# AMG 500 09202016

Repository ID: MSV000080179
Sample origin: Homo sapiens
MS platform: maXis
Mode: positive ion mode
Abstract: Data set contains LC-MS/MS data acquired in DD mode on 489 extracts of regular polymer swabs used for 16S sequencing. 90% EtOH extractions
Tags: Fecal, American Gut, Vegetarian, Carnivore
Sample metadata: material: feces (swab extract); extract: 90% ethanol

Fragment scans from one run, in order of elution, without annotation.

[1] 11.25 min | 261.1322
Top:
261.1311
High:
196.9203
Mid:
156.9917	179.0492
Low:
216.1879

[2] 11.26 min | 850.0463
Top:
808.0012
High:
245.9372	808.9996
Mid:
227.9285	228.9329	234.9667	244.9239	247.9361	299.9252	317.9463	319.9382	431.9494	451.9472	462.0023	563.9676	675.9822	695.9666	803.2734	850.0506

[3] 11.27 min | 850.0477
Top:
808.0005
Mid:
245.9410	246.9201	299.9277	563.9681	675.9796	809.0043	850.0530

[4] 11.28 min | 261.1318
Top:
261.1297
Mid:
84.0810	130.0867	142.9426	163.9826	164.9848	166.9838	184.9848	189.1001	211.9456	215.1375	219.1920	220.9234	225.0379	241.8759	259.1110
Low:
201.8748	226.8880

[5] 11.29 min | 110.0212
Top:
87.0060	96.0104
High:
77.9989	86.0047
Mid:
95.9048	96.0809	99.0130	105.0174

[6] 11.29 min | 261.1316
Top:
261.1312
Mid:
89.0595	178.1706	207.0059	209.1082	227.0548	241.1153	259.0949

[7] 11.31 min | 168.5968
Top:
151.0972	160.0928	163.0193
High:
90.8996	110.0746	111.0441	112.1127	125.9907	126.9743	136.0082	144.8707	151.0189

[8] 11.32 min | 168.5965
Top:
95.0845	112.1109	151.0946	163.0198
High:
113.1153	140.1445	146.9646	156.0661

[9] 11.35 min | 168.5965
Top:
112.1120	113.9606	117.0616	128.0534	144.0677	147.0770	158.8078	159.8064	159.9726	163.0188
High:
89.0620	136.0019	156.1965

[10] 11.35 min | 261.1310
Top:
261.1317
Mid:
164.9860	217.1318	232.9446	237.9459
Low:
143.0075

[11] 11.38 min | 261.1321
Top:
261.1315
Mid:
213.0979	231.8993	245.1528

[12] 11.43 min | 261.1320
Top:
261.1317
Mid:
157.0019	176.1590	236.8873	259.1088

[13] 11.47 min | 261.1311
Top:
261.1277
Mid:
85.0692	135.1163	136.0518	138.1033	173.0847	190.9321	198.1843	218.8689

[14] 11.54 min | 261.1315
Top:
261.1324
Mid:
147.1070	156.9961	200.2067	205.1931

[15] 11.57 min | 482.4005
Top:
464.3937	482.3997
High:
435.3883	465.3872
Mid:
121.1014	146.0981	242.2835	268.2036	274.7190	280.1944	307.2384	308.2397	310.2190	313.2691	336.2324	350.2821	392.2631	453.3620	463.4005	466.4016
Low:
225.0143	225.1483

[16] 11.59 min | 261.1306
Top:
261.1321
High:
200.8643
Mid:
199.1692	204.9499	244.1765	259.1157

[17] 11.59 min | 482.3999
Top:
464.3853	482.4003
High:
465.3940
Mid:
87.0465	119.0741	159.1068	339.2893	435.3890	436.3960	466.3942
Low:
115.0377	115.0732	117.0932	160.1094	199.1808	208.1745	228.1792	240.1804	255.9722	257.1640	391.2717	437.3840

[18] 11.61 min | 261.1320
Top:
261.1311
Mid:
95.0863	259.1090
Low:
244.1749

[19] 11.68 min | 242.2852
Top:
242.2840
Mid:
224.0132

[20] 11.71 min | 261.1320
Top:
261.1318
Mid:
87.0445	110.1025	121.0795	121.1032	160.1176	184.1452	190.8758	200.1939	202.0831	236.8727

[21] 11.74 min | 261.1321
Top:
81.0863	188.1485	192.1002	199.9356	200.2016

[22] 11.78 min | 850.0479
Top:
808.0019
High:
809.0031
Mid:
245.9363	246.9236	563.9738	675.9779	850.0548

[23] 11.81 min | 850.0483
Top:
807.9995
High:
809.0018
Mid:
182.9698	185.9489	243.9405	245.9398	246.9229	248.9166	431.9404	675.9838	850.0380

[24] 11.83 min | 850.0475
Top:
808.0042
High:
245.9376
Mid:
212.9173	246.9229	563.9802	675.9818	684.6619	809.0050	850.0568

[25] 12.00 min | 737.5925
Top:
737.5909
Mid:
283.2642	302.2876	309.2795
Low:
80.0517	87.0411	93.0680	99.0804	115.0738	142.9529	176.9814	191.0778	206.1181	300.1967	302.2510	303.2838	392.8443	441.1979	669.0991	676.3638	734.5660	735.4653

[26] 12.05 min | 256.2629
Top:
256.2618
Mid:
81.0708	99.0804	115.0718	119.0875	130.1238	135.1155	181.1614	195.1356	214.2169	221.1452	239.2401

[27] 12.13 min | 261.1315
Top:
79.0551

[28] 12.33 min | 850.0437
Top:
808.0020
Mid:
146.0259	184.0736	200.8697	215.9731	220.9622	242.9299	243.9403	245.9395	246.9216	248.9164	299.9190	301.9312	368.9812	492.9117	635.9623	635.9793	675.9905	676.9571	695.9792	808.9995	850.0545

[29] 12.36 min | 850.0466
Top:
808.0010
High:
675.9814	809.0037
Mid:
164.9621	175.9905	183.9478	232.9232	245.9333	246.9235	247.9391	300.2987	317.9311	359.7011	369.9366	410.9261	431.9518	501.3023	539.0288	579.7155	655.9847	693.9827	850.0495

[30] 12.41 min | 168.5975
Top:
109.9037	141.0537	144.9832	160.0918

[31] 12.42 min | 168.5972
Top:
83.0859	108.9026	111.0440	144.0717	144.9830	146.0727	153.0684
High:
127.0652

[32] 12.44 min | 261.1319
Top:
261.1305
Mid:
87.0467	259.1182

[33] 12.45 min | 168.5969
Top:
126.9733	146.0790	165.0187
High:
89.0592	137.0077	140.9478	151.0995	163.0207

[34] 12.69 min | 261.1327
Top:
99.0453	129.0695	209.8842	231.8939	254.8906

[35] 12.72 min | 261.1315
Top:
261.1314
Mid:
92.9393	119.0845	146.9794	161.9971	208.8857	210.9016	226.8981	236.8717	249.9176	254.8876	259.1263

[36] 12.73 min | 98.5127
Top:
96.0101
High:
87.0059
Mid:
86.0035	95.0187

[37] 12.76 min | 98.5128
Top:
87.0033	96.0094
High:
86.0100	97.0107
Mid:
88.0032	90.9499	96.0336

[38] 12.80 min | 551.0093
Top:
115.9638	133.9722	247.9316	471.9874	527.9937	536.9988
High:
95.0115	117.9601	151.9809	175.9899	424.9928	441.4676	480.9952	526.9930	528.9899	537.5009	537.9984
Mid:
74.9354	134.9756	470.4911	497.4727	498.4717

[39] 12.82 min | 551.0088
Top:
115.9642	133.9718	527.9913	537.0000
High:
95.0111	117.9609	151.9839	229.9260	246.9203	247.9333	250.9143	431.9571	453.9528	471.9868	472.9869	480.9948	526.9960	528.4939	528.9968	529.4851	537.4978	537.9933

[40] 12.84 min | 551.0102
Top:
95.0098	115.9628	117.9593	133.9740	246.9229	247.9324	527.9953	536.9951
High:
175.9899	184.9531	185.9483	212.9174	229.9200	234.9596	245.9331	424.9875	453.9492	471.9889	480.9928	483.4989	526.9836	529.9964

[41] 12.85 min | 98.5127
Top:
87.0067	96.0096
High:
86.0097	97.0095
Mid:
87.1107

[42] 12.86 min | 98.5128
Top:
87.0032	96.0101
High:
79.0034	86.0080	88.0044	97.0101
Mid:
77.9979

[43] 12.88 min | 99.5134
Top:
96.0103	97.0104
High:
87.0059
Mid:
74.9387	76.9699	77.9994	88.0037	88.0278	98.0102

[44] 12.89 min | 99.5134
Top:
87.0056	96.0094	97.0104
Mid:
86.9732	87.0325	88.0022	90.9501	92.9953	98.0067

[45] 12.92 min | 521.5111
Top:
451.4958	498.4958	507.4997
High:
166.0250	227.9263	229.9264	247.9354	395.4864	498.9945
Mid:
185.9506	225.0515	245.9332	368.8327	413.9388	447.2449	451.9974	457.3922	457.7800	463.5091	507.4340	508.0041	517.4954

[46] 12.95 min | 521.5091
Top:
451.4929	507.4973
High:
247.9337	395.4809	442.4872	451.9894	498.4867
Mid:
95.0083	251.9181	256.9697	261.0625	262.0656	342.9259	404.4890	442.6797	453.9539	453.9951	492.3569	503.3661	507.9999	510.5974	513.4044

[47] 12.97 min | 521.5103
Top:
451.4902	451.9987	507.4966
High:
95.0099	229.9193	442.4816	453.9940	489.4828	498.4934	498.9901
Mid:
228.9130	245.9401	269.0091	286.8596	346.2042	380.9320	404.4909	472.5195	506.9503	508.0021	516.5086	521.5089
